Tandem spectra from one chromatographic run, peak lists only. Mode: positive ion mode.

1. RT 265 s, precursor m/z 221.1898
56.950:2 57.929:4 73.047:89 75.038:4 77.009:2 78.940:1 81.049:2 91.018:100 95.021:7 102.076:2 104.990:3 109.065:2 123.067:4 137.002:2 142.846:3 147.109:1 151.088:2 161.061:4 165.045:2 175.114:2 179.159:2 206.907:2

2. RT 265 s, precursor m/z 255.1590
55.015:41 56.900:100 66.931:21 68.953:72 71.089:32 81.081:27 82.912:65 97.058:48 99.063:29 108.979:32 110.145:19 111.016:39 114.112:21 122.973:31 135.088:46 137.127:23 142.023:25 149.055:23 159.061:18 199.095:35 209.175:19 237.154:28

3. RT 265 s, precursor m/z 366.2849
56.936:79 58.080:11 59.003:33 85.035:15 88.118:14 90.966:15 94.902:16 100.999:100 122.018:15 123.054:32 144.848:11 149.038:13 161.895:12 195.007:12 199.101:13 210.887:11 261.306:15 278.169:11 294.007:15 308.008:13 321.241:11 327.258:11

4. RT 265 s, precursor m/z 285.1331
54.932:38 56.984:80 62.927:45 71.043:34 80.901:27 84.928:37 95.101:45 97.078:24 98.995:100 109.019:22 125.044:36 144.088:21 145.107:23 160.929:52 202.079:50 215.893:27 235.109:21 244.093:77 267.057:22 268.785:88 269.132:87 270.986:57

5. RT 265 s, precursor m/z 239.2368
44.930:23 56.971:10 68.983:4 72.973:41 89.085:18 91.033:55 95.074:7 97.052:6 105.063:22 107.028:4 110.991:4 118.944:5 120.973:4 123.024:9 133.043:6 136.996:8 147.006:4 151.047:4 163.077:7 164.927:5 182.958:6 221.053:100

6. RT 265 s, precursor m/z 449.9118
72.981:41 91.056:21 99.002:100 123.106:34 179.052:20 203.141:14 207.108:19 208.892:24 210.956:90 225.897:12 251.031:13 285.281:26 320.840:38 322.706:20 337.939:14 343.143:16 345.059:15 350.230:16 355.048:31 355.665:14 394.210:14 415.069:41

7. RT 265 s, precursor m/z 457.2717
80.957:10 123.091:33 124.120:12 184.077:35 202.112:21 234.079:14 234.834:14 246.112:39 256.139:9 265.052:13 284.130:21 285.058:19 306.677:19 314.983:10 328.206:16 335.027:100 357.052:9 357.437:14 385.054:9 407.096:13 407.431:17 429.266:11

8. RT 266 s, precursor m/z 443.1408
56.946:7 69.051:1 71.032:11 73.003:2 80.980:3 90.985:1 121.053:4 139.081:8 149.010:3 149.925:1 157.040:1 167.013:4 185.141:25 203.081:100 221.098:3 222.068:5 239.136:7 240.033:6 285.875:1 299.278:1 300.002:2 315.382:3

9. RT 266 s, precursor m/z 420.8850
73.907:19 80.935:82 91.118:17 114.883:24 123.042:26 158.906:51 163.879:18 171.015:31 172.021:53 208.998:20 216.806:55 222.929:24 226.940:100 254.788:18 277.108:20 292.806:30 321.156:21 324.855:19 334.779:21 346.389:26 370.978:18 415.071:19

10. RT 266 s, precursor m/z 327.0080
56.929:2 73.104:10 82.922:3 84.949:5 90.995:11 95.088:6 98.988:22 110.972:4 142.998:5 153.007:7 184.110:5 201.946:5 216.023:3 221.066:91 225.004:45 227.019:6 229.935:3 237.916:3 239.023:100 239.976:3 310.283:4 311.163:4

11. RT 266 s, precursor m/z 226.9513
54.975:100 55.954:60 57.035:11 59.924:17 69.043:10 72.927:16 83.109:41 85.007:21 86.979:17 88.034:10 90.988:7 95.052:8 107.975:9 109.065:7 122.985:9 145.981:7 182.182:8 199.860:19 200.166:17 201.067:7 210.174:16 218.034:21

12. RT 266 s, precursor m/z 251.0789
56.975:11 58.995:100 81.045:3 84.984:2 92.975:2 95.072:7 97.068:2 98.961:23 104.967:2 107.058:2 109.084:2 117.080:2 120.158:9 135.084:3 148.984:20 152.994:7 175.030:2 191.213:4 195.053:3 205.148:2 227.992:3 233.168:12

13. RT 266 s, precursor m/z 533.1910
68.915:11 72.975:14 91.102:12 149.063:52 149.979:11 166.970:41 168.176:11 220.945:47 222.052:52 225.123:75 225.925:45 227.024:10 239.051:100 240.141:62 295.141:9 296.059:30 299.056:42 300.018:17 300.319:22 313.299:10 369.118:20 370.053:19

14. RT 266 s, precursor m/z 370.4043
57.011:5 71.096:4 72.967:6 73.942:6 85.069:4 91.095:10 120.948:3 149.074:97 150.037:64 167.001:87 167.936:67 212.032:3 225.033:6 226.014:5 227.233:3 281.015:4 282.122:12 284.216:3 299.098:40 300.043:100 327.991:18 328.326:6

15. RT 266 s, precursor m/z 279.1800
57.023:36 59.007:7 69.039:15 72.943:48 81.062:12 83.065:22 84.963:9 91.106:49 95.048:11 149.076:13 150.012:18 151.002:22 161.146:7 175.046:10 179.125:9 221.033:11 224.924:8 239.022:8 252.987:10 263.158:11 264.993:73 267.050:100

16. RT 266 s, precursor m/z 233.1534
59.021:45 70.925:29 84.967:100 93.104:30 94.987:35 96.957:36 105.092:55 107.059:42 121.152:28 123.048:30 133.073:47 134.929:29 145.056:67 149.113:27 159.012:57 177.061:71 186.849:33 187.180:31 189.088:29 194.984:31 204.920:58 215.006:84

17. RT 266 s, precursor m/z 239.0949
44.926:18 57.922:17 72.972:46 74.032:16 88.911:37 90.954:63 92.061:51 99.011:89 99.920:29 105.118:17 105.900:35 114.020:22 116.846:34 125.031:100 126.026:26 134.982:17 155.987:22 157.984:27 184.091:70 213.902:20 221.946:100 222.248:94

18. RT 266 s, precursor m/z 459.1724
72.988:41 91.067:16 123.019:13 148.985:64 150.048:34 167.008:42 167.895:19 216.273:20 221.107:34 222.124:54 225.020:100 226.083:72 226.981:13 227.744:9 238.990:61 240.114:65 246.037:15 296.064:36 299.069:38 299.679:11 300.127:39 370.060:20

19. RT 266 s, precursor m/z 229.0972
54.970:9 57.011:3 68.991:18 71.078:3 73.006:4 81.077:3 83.073:5 88.124:6 95.061:7 97.125:3 100.090:100 100.994:3 105.035:4 108.007:14 108.980:4 110.948:4 114.021:17 115.137:9 123.018:2 142.126:3 151.003:5 229.096:76

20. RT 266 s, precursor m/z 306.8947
54.942:13 58.931:13 81.017:17 90.954:100 99.128:14 119.131:12 120.941:91 123.104:23 126.139:11 135.119:16 137.075:11 149.109:13 159.104:17 163.897:11 165.062:27 166.032:18 170.938:10 213.119:33 237.113:16 247.183:16 249.125:10 288.783:11

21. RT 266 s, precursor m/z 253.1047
54.970:11 56.942:78 58.923:14 68.960:23 80.939:26 83.057:18 85.081:20 88.997:10 95.080:17 97.051:20 98.918:100 109.048:31 119.006:16 123.127:31 133.047:10 141.067:80 161.147:10 179.169:17 197.164:74 225.011:18 235.130:23 235.988:11

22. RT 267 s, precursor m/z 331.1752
72.943:4 83.030:3 91.037:7 92.072:3 95.029:3 99.026:100 108.004:17 116.994:5 120.875:2 123.095:2 133.036:2 145.085:2 149.917:3 161.133:4 169.070:4 171.094:2 174.918:3 176.913:5 238.021:4 258.922:3 271.127:4 313.267:2

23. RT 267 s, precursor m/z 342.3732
54.904:14 56.976:42 72.995:15 82.955:10 85.103:15 86.018:8 91.097:26 99.066:100 100.051:52 123.166:7 124.032:9 137.156:10 145.056:12 173.070:11 186.044:17 194.942:9 200.988:8 226.084:8 273.088:10 280.043:8 307.382:11 314.160:8

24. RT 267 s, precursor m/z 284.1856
54.938:13 69.054:1 70.994:1 81.079:3 84.120:3 86.100:2 88.039:45 89.046:19 110.112:2 123.038:3 142.075:100 143.067:98 145.079:2 151.004:1 202.009:1 211.907:2 239.046:1 252.056:2 265.864:1 266.262:2 270.054:1

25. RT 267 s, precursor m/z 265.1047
56.931:47 58.946:11 72.990:18 80.965:33 84.090:21 94.986:18 98.986:47 102.123:87 116.972:14 123.095:38 135.162:15 145.030:47 146.159:13 148.929:11 159.026:16 177.230:14 193.198:12 201.969:31 215.090:20 224.080:15 247.089:16 265.105:100

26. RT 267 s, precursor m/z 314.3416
57.027:6 64.986:2 68.962:2 72.988:2 78.994:4 81.022:28 83.091:2 91.037:100 92.029:57 99.032:10 111.131:2 123.065:3 125.115:2 149.053:47 149.976:35 153.087:4 223.999:2 225.116:70 226.043:5 227.041:1 242.030:3 295.983:2

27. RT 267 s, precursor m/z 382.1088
85.039:10 101.081:60 146.938:15 163.841:42 168.084:11 173.158:11 177.087:15 182.923:14 184.112:11 191.862:10 212.962:28 231.282:10 240.051:10 241.097:100 264.922:20 282.219:11 304.092:13 324.087:11 339.990:19 347.127:10 352.057:12 353.967:19

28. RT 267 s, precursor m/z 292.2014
44.968:33 56.933:44 68.932:40 79.114:35 81.077:33 101.020:39 101.952:36 118.916:31 121.073:66 123.130:100 124.122:34 133.043:28 135.101:53 150.084:53 150.964:35 162.087:51 178.946:25 202.020:52 204.919:25 215.986:73 231.878:27 270.931:37

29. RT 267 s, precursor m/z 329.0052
72.916:7 81.011:6 83.008:9 91.017:100 98.919:55 148.959:57 176.113:8 200.960:7 214.860:7 215.930:11 222.853:25 223.243:12 227.046:7 229.033:7 231.096:6 236.033:6 239.060:13 241.035:36 257.017:7 279.873:9 295.319:6 312.235:7

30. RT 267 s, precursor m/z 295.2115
56.995:3 73.003:22 75.005:1 80.985:1 85.065:1 91.071:23 123.077:2 221.169:1 225.019:100 227.006:17 228.916:3

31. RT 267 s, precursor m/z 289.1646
54.945:5 56.945:3 70.958:5 90.960:100 99.081:34 107.137:6 111.005:4 121.056:2 131.069:2 133.020:3 147.063:3 148.001:43 149.071:4 165.031:3 166.073:38 187.074:2 214.979:2 220.953:9 225.177:2 227.250:2 261.116:3 271.090:7

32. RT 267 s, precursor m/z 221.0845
56.968:5 58.923:3 72.951:35 74.024:3 75.048:15 80.965:3 85.081:3 89.041:4 91.025:26 92.064:4 93.068:14 95.114:4 100.065:3 107.046:3 120.992:3 123.061:4 135.096:3 148.993:100 166.972:4 177.002:7 205.072:11 209.059:12

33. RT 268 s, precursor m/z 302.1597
54.920:9 57.046:6 58.018:6 62.059:12 66.947:4 71.013:3 84.109:3 95.109:5 99.041:100 102.079:83 112.932:4 123.083:36 128.056:3 141.044:11 145.053:4 161.944:11 162.998:3 202.125:41 213.076:12 231.087:3 249.193:3 283.968:4

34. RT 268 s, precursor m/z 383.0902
82.945:6 90.972:6 100.970:9 126.084:9 164.950:6 173.217:5 182.944:5 198.921:6 202.991:38 215.982:16 233.918:11 242.034:100 246.766:9 250.947:6 259.940:33 295.102:7 314.735:20 319.195:7 327.004:20 348.247:6 365.296:7 371.317:5

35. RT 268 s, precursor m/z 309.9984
56.905:21 59.017:85 59.950:7 62.000:4 69.073:11 87.119:7 88.096:4 96.980:14 101.070:100 124.095:9 127.886:5 142.861:8 149.078:7 163.048:4 163.990:10 198.153:4 209.088:4 211.049:7 234.172:6 265.228:15 275.028:6 280.228:4

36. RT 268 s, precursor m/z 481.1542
107.127:30 150.912:28 223.189:96 225.068:36 227.986:28 228.926:44 250.833:36 286.926:59 297.218:48 298.033:47 299.001:100 299.337:30 301.050:71 334.938:36 354.893:32 363.138:36 364.430:32 368.757:31 412.971:27 434.949:38 435.397:31 445.911:31

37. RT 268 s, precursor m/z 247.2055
54.901:11 56.922:11 58.915:5 68.967:10 70.954:5 84.988:5 86.079:7 91.050:5 100.087:35 116.007:6 121.027:7 123.085:10 145.031:6 149.121:9 175.077:12 176.979:5 187.113:10 189.163:7 203.015:5 219.060:15 224.083:100 229.219:13

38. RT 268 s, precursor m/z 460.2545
72.933:27 91.108:14 148.983:48 150.139:20 167.024:52 167.991:20 216.167:26 221.100:41 222.188:36 225.052:100 226.033:49 227.121:32 227.963:11 239.083:41 239.938:32 245.982:22 296.116:27 298.739:11 299.152:30 299.933:46 355.911:9 370.103:18

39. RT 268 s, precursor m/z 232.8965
54.904:44 56.917:100 58.981:46 68.977:37 73.004:22 84.975:74 90.919:28 97.109:26 105.116:23 106.984:31 109.100:50 121.069:37 122.959:36 131.015:43 133.070:36 137.070:27 145.051:22 159.104:54 161.084:22 176.912:48 187.026:40 215.065:42

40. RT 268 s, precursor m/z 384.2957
57.004:33 58.969:65 62.020:13 81.102:17 102.042:100 111.081:17 116.945:25 123.050:31 149.037:13 156.081:14 159.169:9 173.169:10 202.027:59 242.871:15 251.200:9 284.027:20 285.253:11 313.337:10 334.901:46 336.913:10 357.294:9 366.261:18

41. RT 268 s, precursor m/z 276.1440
56.919:19 81.003:10 104.957:8 107.087:9 109.128:9 119.142:13 122.988:6 133.009:15 156.961:47 158.971:29 161.165:10 165.030:10 171.190:14 177.032:12 179.134:12 183.090:9 201.011:6 203.092:11 221.012:34 231.065:10 235.066:100 259.147:9

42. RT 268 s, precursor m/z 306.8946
56.978:20 58.966:35 69.968:15 73.011:31 85.057:22 90.873:48 99.073:18 101.074:100 121.004:16 129.089:28 163.921:14 170.810:12 184.783:18 195.179:15 202.994:12 213.142:13 223.074:12 232.018:13 249.083:35 264.059:17 270.312:17 273.218:32

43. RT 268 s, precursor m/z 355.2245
56.988:2 69.005:2 73.033:56 74.958:2 81.034:2 82.960:2 91.056:62 93.002:1 95.092:2 113.123:2 120.991:1 196.998:1 199.047:2 213.851:1 266.751:2 268.959:11 284.942:100 286.972:2 298.924:1 327.107:1 337.093:1 338.954:1

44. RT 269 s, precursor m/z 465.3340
75.095:10 143.109:15 149.004:15 166.973:22 169.014:15 184.219:12 193.166:13 224.133:12 226.257:20 227.928:13 342.866:14 343.755:11 346.002:10 346.349:12 359.935:22 360.960:52 361.323:9 362.043:100 374.125:8 431.870:9 432.203:51 448.064:11

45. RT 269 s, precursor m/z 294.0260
56.891:7 84.890:3 87.062:3 101.101:15 102.118:12 123.079:5 152.973:4 156.070:3 156.932:10 161.153:9 163.976:100 171.150:12 178.187:3 202.088:8 203.206:4 207.266:3 221.228:5 222.058:3 238.034:4 243.851:4 276.099:5 277.048:3

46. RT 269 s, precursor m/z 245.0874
55.015:23 55.996:6 57.000:8 80.954:6 83.032:11 84.975:13 99.096:13 109.006:7 114.916:7 125.997:7 132.975:6 140.071:12 145.001:17 160.951:13 163.050:16 189.099:6 198.971:6 202.027:7 204.046:100 222.065:84 226.910:7 227.289:8

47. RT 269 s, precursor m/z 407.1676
56.917:5 81.029:6 84.010:5 91.027:3 102.106:26 146.053:4 184.134:7 202.037:3 215.767:4 227.086:5 256.111:5 257.118:3 268.923:5 287.289:3 292.921:3 307.108:3 335.192:4 336.807:6 339.099:4 357.290:18 389.036:6 407.164:100

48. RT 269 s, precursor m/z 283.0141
54.904:10 88.092:39 142.049:100

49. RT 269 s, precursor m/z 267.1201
56.909:25 69.025:8 71.043:13 84.928:100 95.129:19 97.103:9 99.006:19 102.967:14 109.069:17 121.123:8 123.073:13 137.147:7 149.110:7 150.940:7 169.111:7 207.107:10 224.865:9 225.960:33 231.180:10 244.044:58 248.926:9 249.230:9

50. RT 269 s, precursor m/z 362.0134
55.065:10 91.047:100 99.069:6 102.022:16 123.146:15 133.913:8 155.078:5 164.049:12 169.978:8 172.850:6 174.183:4 177.874:5 204.017:9 220.980:29 250.008:6 261.995:5 291.168:7 304.046:13 323.953:7 334.102:7 343.732:7 344.250:16

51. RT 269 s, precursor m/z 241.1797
54.945:61 56.950:79 68.983:100 70.975:48 73.005:62 83.068:80 84.957:35 86.034:32 90.954:65 93.072:45 95.022:61 96.998:61 101.094:38 105.015:70 109.064:40 114.092:39 121.161:36 158.901:33 197.203:41 199.219:37 205.178:47 223.148:89

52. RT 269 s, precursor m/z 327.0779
57.006:4 90.961:12 98.971:26 141.006:2 145.052:3 153.016:3 167.083:2 174.942:3 209.262:4 221.103:82 223.077:3 224.948:36 225.997:3 227.016:3 229.025:4 233.948:8 238.165:5 239.044:100 243.002:5 250.766:4 252.032:7 300.251:3

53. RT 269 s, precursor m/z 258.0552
56.983:10 57.907:100 69.024:7 81.016:9 84.043:9 99.021:4 100.031:4 100.964:6 104.058:6 111.051:10 121.113:5 123.136:35 141.900:6 143.909:5 158.004:9 181.052:6 186.996:8 212.188:8 214.062:8 223.011:7 230.036:20 240.105:5

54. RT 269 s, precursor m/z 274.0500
55.903:10 56.959:21 70.964:13 84.989:15 88.124:15 96.130:18 102.102:31 110.108:10 111.039:12 112.861:12 122.999:35 136.060:12 153.012:10 164.166:22 174.058:27 178.976:13 191.823:25 201.804:27 202.109:100 220.004:57 256.026:18 256.969:17

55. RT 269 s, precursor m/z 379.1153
98.944:24 106.932:23 123.059:38 137.151:22 152.954:25 155.968:19 156.935:20 174.824:21 184.143:100 184.890:33 189.045:22 193.229:23 202.193:26 216.262:32 223.230:20 232.090:66 242.847:23 250.021:63 260.213:30 301.052:21 314.970:20 350.741:22

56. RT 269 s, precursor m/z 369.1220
56.966:18 73.036:68 91.021:69 92.016:33 101.028:48 110.934:63 112.015:29 129.119:86 129.996:38 147.064:30 148.964:31 149.955:21 151.039:17 167.940:32 168.974:20 269.934:17 284.992:39 285.896:100 299.866:21 300.865:17 302.114:28 355.989:62

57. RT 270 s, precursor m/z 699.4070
73.026:15 123.107:10 148.987:58 167.023:28 167.972:15 221.056:79 222.010:40 225.085:93 226.038:33 227.030:11 228.063:9 239.052:100 240.142:54 284.198:12 295.154:53 296.015:26 298.982:78 300.028:41 312.677:8 369.065:32 369.967:44 370.296:14

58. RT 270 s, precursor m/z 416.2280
73.051:32 85.026:8 91.003:8 100.955:5 110.977:21 119.066:100 120.035:51 123.050:20 129.025:16 132.945:4 146.996:6 202.110:28 216.093:61 222.945:4 275.145:4 287.197:5 316.002:5 327.115:6 341.108:5 345.007:12 346.052:32 398.219:4

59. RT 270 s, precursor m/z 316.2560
57.023:7 62.028:2 83.115:4 83.991:4 85.056:5 99.057:2 102.105:30 103.101:1 114.945:3 123.148:12 128.009:2 138.967:2 150.015:1 151.161:2 159.021:12 176.035:27 184.167:2 203.113:2 216.156:100 225.966:2 260.157:5 266.185:2

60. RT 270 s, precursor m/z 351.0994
71.963:5 81.091:13 85.054:6 90.979:54 100.984:83 123.122:30 165.033:6 183.966:10 184.913:7 202.103:10 217.195:7 218.889:6 224.741:7 227.999:100 231.046:12 234.855:8 267.210:10 272.740:5 282.887:8 310.930:5 324.078:6 334.782:12

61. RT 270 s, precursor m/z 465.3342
135.009:12 148.992:21 151.004:31 179.200:36 217.111:12 223.003:43 224.898:14 243.990:14 262.906:14 273.049:11 319.742:14 322.263:12 342.988:17 344.892:33 347.068:12 361.103:55 361.841:25 363.017:100 396.075:14 422.112:16 433.231:21 433.997:25

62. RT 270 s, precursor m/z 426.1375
86.919:8 99.121:10 102.095:4 205.028:6 221.836:6 223.859:3 228.973:100 230.750:6 246.963:4 271.002:72 274.951:4 284.968:4 289.125:12 348.892:18 349.935:4 362.007:5 367.932:5 372.928:7 378.201:3 391.060:4 407.977:4 417.938:3

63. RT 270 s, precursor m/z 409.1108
81.000:4 90.905:6 163.081:3 164.131:2 167.003:3 210.942:4 228.981:100 231.242:3 247.011:5 271.023:69 273.060:3 280.199:2 283.919:2 300.796:2 327.653:3 340.658:5 341.144:2 348.967:5 349.826:2 351.330:2 391.017:3 392.186:2

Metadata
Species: Homo sapiens
Acquired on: Orbitrap Eclipse
Method: MS/MS in quadrupole linear ion trap
Material: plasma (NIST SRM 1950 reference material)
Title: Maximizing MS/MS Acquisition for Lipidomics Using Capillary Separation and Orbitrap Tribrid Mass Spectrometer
